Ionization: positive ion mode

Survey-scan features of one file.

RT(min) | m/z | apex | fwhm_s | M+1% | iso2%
15.89 | 590.567 | 4.4e1 | 5 | - | -
15.89 | 576.546 | 4.3e1 | 19 | - | -
15.89 | 550.535 | 4.0e1 | 4 | - | -
15.89 | 634.628 | 3.9e1 | 9 | - | -
15.89 | 660.641 | 2.6e1 | 4 | - | -
15.89 | 662.640 | 2.5e1 | 4 | - | -
15.89 | 583.603 | 2.0e1 | 7 | - | -
15.89 | 115.964 | 1.7e1 | 7 | - | -
15.90 | 619.595 | 2.6e1 | 2 | - | -
15.90 | 534.502 | 2.6e1 | 3 | - | -
15.90 | 510.496 | 2.6e1 | 2 | - | -
15.90 | 570.480 | 1.5e1 | 5 | - | -
15.90 | 244.883 | 1.4e1 | 5 | - | -
15.90 | 136.022 | 1.2e1 | 10 | - | -
15.91 | 575.528 | 3.3e1 | 6 | - | -
15.91 | 647.611 | 2.2e1 | 4 | - | -
15.91 | 672.643 | 2.0e1 | 2 | - | -
15.91 | 648.639 | 3.7e1 | 16 | - | -
15.91 | 536.520 | 3.4e1 | 6 | - | -
15.91 | 588.546 | 3.0e1 | 3 | - | -
15.91 | 391.285 | 1.5e1 | 4 | - | -
15.91 | 110.021 | 1.1e1 | 7 | - | -
15.91 | 102.089 | 6.6e0 | 3 | - | -
15.93 | 568.581 | 4.1e1 | 11 | - | -
15.93 | 140.998 | 3.7e1 | 8 | - | -
15.93 | 602.574 | 3.3e1 | 5 | - | -
15.93 | 601.540 | 1.7e1 | 8 | - | -
15.93 | 443.331 | 1.4e1 | 4 | - | -
15.93 | 105.958 | 1.2e1 | 4 | - | -
15.93 | 170.098 | 1.1e1 | 4 | - | -
15.94 | 616.574 | 3.1e1 | 14 | - | -
15.94 | 609.602 | 2.5e1 | 10 | - | -
15.94 | 639.656 | 2.1e1 | 10 | - | -
15.94 | 506.469 | 2.0e1 | 3 | - | -
15.94 | 441.328 | 1.4e1 | 4 | - | -
15.94 | 513.527 | 1.1e1 | 3 | - | -
15.94 | 521.487 | 1.1e1 | 5 | - | -
15.95 | 662.652 | 3.3e1 | 3 | - | -
15.95 | 540.555 | 3.2e1 | 5 | - | -
15.95 | 539.537 | 2.5e1 | 3 | - | -
15.95 | 551.534 | 2.2e1 | 3 | - | -
15.95 | 142.991 | 1.8e1 | 9 | - | -
15.95 | 243.129 | 4.7e0 | 6 | - | -
15.96 | 567.570 | 2.9e1 | 15 | - | -
15.96 | 508.478 | 2.5e1 | 2 | - | -
15.96 | 605.595 | 2.4e1 | 5 | - | -
15.96 | 545.471 | 1.5e1 | 4 | - | -
15.96 | 486.504 | 7.8e0 | 4 | - | -
15.96 | 472.489 | 7.1e0 | 4 | - | -
15.97 | 141.983 | 3.6e1 | 2 | - | -
15.97 | 526.534 | 2.8e1 | 11 | - | -
15.97 | 597.617 | 1.7e1 | 5 | - | -
15.97 | 117.961 | 6.1e0 | 8 | - | -
15.97 | 588.545 | 3.2e1 | 8 | - | -
15.97 | 563.533 | 2.5e1 | 5 | - | -
15.97 | 609.613 | 2.4e1 | 12 | - | -
15.97 | 686.648 | 1.8e1 | 5 | - | -
15.98 | 223.990 | 3.1e1 | 6 | - | -
15.98 | 657.596 | 1.7e1 | 5 | - | -
15.98 | 112.092 | 1.3e1 | 4 | - | -
15.99 | 569.586 | 2.1e1 | 6 | - | -
15.99 | 628.571 | 1.7e1 | 5 | - | -
15.99 | 762.765 | 8.9e0 | 4 | - | -
16.00 | 568.574 | 4.2e1 | 7 | - | -
16.00 | 182.189 | 1.9e1 | 4 | - | -
16.00 | 301.154 | 1.5e1 | 4 | - | -
16.00 | 114.017 | 1.0e1 | 3 | - | -
16.00 | 228.191 | 8.1e0 | 5 | - | -
16.01 | 595.585 | 2.8e1 | 6 | - | -
16.01 | 662.652 | 2.8e1 | 7 | - | -
16.01 | 250.178 | 1.8e1 | 8 | - | -
16.01 | 393.309 | 1.2e1 | 4 | - | -
16.02 | 622.634 | 3.3e1 | 5 | - | -
16.02 | 588.559 | 3.0e1 | 4 | - | -
16.02 | 102.127 | 2.8e1 | 11 | - | -
16.02 | 537.543 | 1.9e1 | 5 | - | -
16.02 | 142.996 | 1.4e1 | 4 | - | -
16.02 | 466.439 | 1.3e1 | 3 | - | -
16.02 | 632.613 | 3.5e1 | 3 | - | -
16.02 | 560.521 | 2.5e1 | 5 | - | -
16.02 | 660.650 | 2.4e1 | 6 | - | -
16.02 | 124.088 | 1.2e1 | 6 | - | -
16.03 | 136.019 | 1.2e1 | 4 | - | -
16.03 | 171.145 | 9.3e0 | 8 | - | -
16.04 | 564.540 | 4.2e1 | 4 | - | -
16.04 | 677.675 | 2.3e1 | 7 | - | -
16.04 | 561.512 | 2.2e1 | 8 | - | -
16.04 | 730.710 | 1.3e1 | 4 | - | -
16.04 | 110.016 | 1.2e1 | 4 | - | -
16.04 | 101.506 | 9.1e0 | 8 | - | -
16.05 | 602.560 | 3.3e1 | 5 | - | -
16.05 | 406.337 | 2.8e1 | 4 | - | -
16.05 | 661.646 | 2.6e1 | 5 | - | -
16.05 | 508.488 | 2.5e1 | 3 | - | -
16.05 | 674.658 | 2.3e1 | 6 | - | -
16.05 | 718.736 | 1.5e1 | 4 | - | -
16.05 | 101.009 | 1.1e1 | 5 | - | -
16.05 | 365.099 | 1.0e1 | 4 | - | -
16.06 | 581.580 | 3.3e1 | 3 | - | -
16.06 | 680.690 | 1.8e1 | 4 | - | -
16.06 | 443.337 | 1.2e1 | 4 | - | -
16.07 | 636.631 | 3.5e1 | 3 | - | -
16.07 | 524.519 | 3.4e1 | 6 | - | -
16.07 | 646.625 | 3.0e1 | 6 | - | -
16.07 | 527.417 | 8.1e0 | 4 | - | -
16.07 | 632.600 | 4.1e1 | 5 | - | -
16.07 | 604.572 | 3.9e1 | 9 | - | -
16.07 | 579.574 | 3.2e1 | 4 | - | -
16.07 | 610.622 | 3.1e1 | 5 | - | -
16.07 | 539.546 | 2.1e1 | 4 | - | -
16.08 | 582.600 | 3.7e1 | 4 | - | -
16.08 | 700.652 | 1.9e1 | 6 | - | -
16.08 | 165.993 | 1.6e1 | 5 | - | -
16.08 | 399.311 | 1.5e1 | 9 | - | -
16.08 | 615.570 | 1.4e1 | 5 | - | -
16.08 | 659.296 | 1.1e1 | 5 | - | -
16.09 | 182.962 | 3.6e1 | 4 | - | -
16.09 | 512.515 | 3.3e1 | 6 | - | -
16.09 | 406.331 | 3.1e1 | 7 | - | -
16.09 | 626.586 | 2.0e1 | 4 | - | -
16.09 | 700.670 | 2.0e1 | 5 | 56 | -
16.09 | 928.238 | 1.9e1 | 9 | - | -
16.10 | 609.597 | 3.0e1 | 4 | - | -
16.10 | 494.466 | 1.5e1 | 5 | - | -
16.10 | 627.549 | 1.3e1 | 5 | - | -
16.10 | 456.454 | 7.1e0 | 7 | - | -
16.10 | 637.521 | 6.6e0 | 3 | - | -
16.11 | 111.521 | 3.6e1 | 16 | - | -
16.11 | 140.998 | 3.1e1 | 5 | - | -
16.11 | 611.531 | 7.8e0 | 3 | - | -
16.11 | 114.017 | 6.1e0 | 3 | - | -
16.12 | 562.524 | 3.8e1 | 13 | - | -
16.12 | 636.647 | 3.4e1 | 4 | - | -
16.12 | 550.518 | 3.3e1 | 4 | - | -
16.12 | 141.960 | 2.5e1 | 5 | - | -
16.12 | 633.618 | 2.3e1 | 8 | - | -
16.12 | 502.406 | 6.1e0 | 5 | - | -
16.13 | 634.615 | 3.7e1 | 11 | - | -
16.13 | 243.885 | 3.7e1 | 4 | - | -
16.13 | 102.131 | 3.6e1 | 3 | - | -
16.13 | 650.651 | 3.3e1 | 8 | - | -
16.13 | 548.511 | 2.7e1 | 5 | - | -
16.13 | 556.575 | 2.1e1 | 5 | - | -
16.13 | 643.572 | 1.9e1 | 6 | - | -
16.13 | 112.086 | 1.7e1 | 9 | - | -
16.13 | 748.731 | 1.2e1 | 6 | - | -
16.13 | 543.563 | 1.0e1 | 5 | - | -
16.14 | 522.502 | 2.9e1 | 8 | - | -
16.14 | 630.586 | 2.9e1 | 4 | - | -
16.14 | 577.539 | 2.6e1 | 8 | - | -
16.14 | 284.909 | 2.0e1 | 5 | - | -
16.14 | 533.482 | 1.6e1 | 6 | - | -
16.14 | 525.526 | 1.2e1 | 3 | - | -
16.15 | 562.536 | 3.6e1 | 12 | - | -
16.15 | 560.506 | 2.8e1 | 5 | - | -
16.15 | 539.524 | 1.9e1 | 7 | - | -
16.15 | 586.519 | 1.8e1 | 9 | - | -
16.15 | 927.223 | 1.4e1 | 5 | - | -
16.15 | 149.931 | 9.8e0 | 7 | - | -
16.15 | 142.102 | 7.1e0 | 4 | - | -
16.16 | 618.597 | 4.1e1 | 10 | - | -
16.16 | 564.549 | 4.1e1 | 5 | - | -
16.16 | 658.621 | 2.5e1 | 4 | - | -
16.16 | 673.635 | 1.6e1 | 4 | - | -
16.16 | 557.467 | 9.1e0 | 5 | - | -
16.16 | 158.961 | 5.1e0 | 4 | - | -
16.17 | 141.986 | 2.9e1 | 4 | - | -
16.17 | 525.514 | 2.0e1 | 6 | - | -
16.17 | 647.612 | 1.9e1 | 5 | - | -
16.17 | 575.521 | 1.9e1 | 5 | - | -
16.17 | 663.631 | 1.9e1 | 8 | - | -
16.17 | 597.626 | 1.5e1 | 5 | - | -
16.18 | 604.582 | 4.3e1 | 9 | - | -
16.18 | 568.581 | 4.3e1 | 8 | - | -
16.18 | 319.304 | 2.7e1 | 4 | - | -
16.18 | 570.476 | 1.9e1 | 5 | - | -
16.18 | 480.465 | 1.4e1 | 9 | - | -
16.18 | 594.589 | 3.8e1 | 4 | - | -
16.18 | 632.608 | 3.4e1 | 5 | - | -
16.18 | 561.507 | 1.5e1 | 5 | - | -
16.19 | 548.522 | 3.1e1 | 6 | - | -
16.19 | 537.516 | 2.3e1 | 5 | - | -
16.19 | 654.592 | 1.7e1 | 2 | - | -
16.20 | 243.887 | 3.3e1 | 6 | - | -
16.20 | 674.653 | 2.6e1 | 5 | - | -
16.20 | 637.654 | 1.9e1 | 4 | - | -
16.20 | 541.558 | 1.3e1 | 4 | - | -
16.21 | 634.624 | 4.2e1 | 6 | - | -
16.21 | 644.595 | 3.3e1 | 5 | - | -
16.21 | 589.542 | 2.9e1 | 13 | - | -
16.21 | 339.350 | 1.9e1 | 8 | - | -
16.21 | 413.264 | 1.6e1 | 9 | - | -
16.21 | 136.025 | 1.5e1 | 6 | - | -
16.21 | 102.093 | 1.5e1 | 5 | - | -
16.21 | 101.508 | 1.2e1 | 7 | - | -
16.22 | 590.561 | 4.3e1 | 15 | - | -
16.22 | 563.533 | 2.3e1 | 3 | - | -
16.22 | 112.521 | 2.2e1 | 6 | - | -
16.22 | 546.499 | 2.1e1 | 5 | - | -
16.22 | 498.503 | 2.1e1 | 7 | - | -
